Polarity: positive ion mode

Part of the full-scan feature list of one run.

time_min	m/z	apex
14.87	1021.468	4.9e1
14.87	641.120	3.8e1
14.87	511.241	3.2e1
14.87	245.882	2.6e1
14.88	184.989	6.5e1
14.88	513.240	2.1e1
14.88	621.620	1.9e1
14.89	989.531	4.8e1
14.89	290.614	3.7e1
14.89	578.203	3.6e1
14.89	1024.477	2.6e1
14.89	947.543	2.6e1
14.89	676.669	1.3e1
14.90	243.887	6.6e1
14.90	508.499	3.2e1
14.90	602.558	2.2e1
14.90	574.535	1.7e1
14.90	156.993	1.6e1
14.91	496.488	3.3e1
14.91	538.195	2.1e1
14.91	540.560	1.8e1
14.91	511.749	1.2e1
14.92	271.100	6.7e1
14.93	494.473	2.7e1
14.93	536.522	2.6e1
14.93	1025.480	3.0e1
14.93	688.136	1.6e1
14.93	521.226	1.6e1
14.94	639.126	4.5e1
14.94	508.268	3.4e1
14.94	634.638	2.4e1
14.94	581.229	1.6e1
14.94	315.280	1.5e1
14.94	603.559	1.4e1
14.95	685.128	4.4e1
14.95	987.530	4.2e1
14.95	270.604	3.4e1
14.95	618.585	2.3e1
14.95	511.236	2.2e1
14.96	636.637	2.1e1
14.97	543.194	4.3e1
14.97	223.991	3.9e1
14.97	564.545	2.9e1
14.97	560.526	1.8e1
14.97	502.230	1.7e1
14.98	290.612	3.1e1
14.98	506.484	2.2e1
14.98	518.480	2.0e1
14.98	658.616	1.5e1
14.98	146.983	1.4e1
14.98	339.167	5.5e1
14.98	263.241	3.9e1
14.98	454.420	2.8e1
14.98	376.316	1.6e1
14.98	102.133	1.6e1
14.99	354.342	6.8e1
14.99	485.294	6.4e1
14.99	399.398	3.1e1
14.99	496.490	2.4e1
14.99	656.605	1.6e1
14.99	103.963	1.4e1
14.99	949.551	1.3e1
15.00	339.174	5.7e1
15.00	989.533	4.4e1
15.00	433.248	2.9e1
15.00	590.573	2.8e1
15.00	619.590	1.4e1
15.01	182.970	4.8e1
15.01	578.194	3.8e1
15.01	186.983	3.4e1
15.01	608.622	2.4e1
15.01	652.672	1.6e1
15.01	300.984	1.2e1
15.02	592.588	2.8e1
15.02	687.145	2.4e1
15.02	582.599	2.4e1
15.02	650.672	2.0e1
15.02	630.605	1.4e1
15.03	302.983	6.3e1
15.03	552.554	3.8e1
15.03	550.538	3.8e1
15.03	622.625	2.7e1
15.03	534.518	2.6e1
15.03	991.554	2.5e1
15.03	620.612	2.4e1
15.03	616.579	2.4e1
15.03	304.979	2.4e1
15.03	113.969	2.2e1
15.03	523.505	2.0e1
15.03	466.436	1.7e1
15.03	605.569	1.6e1
15.03	530.334	1.6e1
15.04	568.595	2.9e1
15.04	580.591	2.6e1
15.04	480.447	2.4e1
15.04	1025.479	2.4e1
15.04	662.662	2.3e1
15.04	542.207	4.2e1
15.04	512.525	2.0e1
15.04	241.892	1.6e1
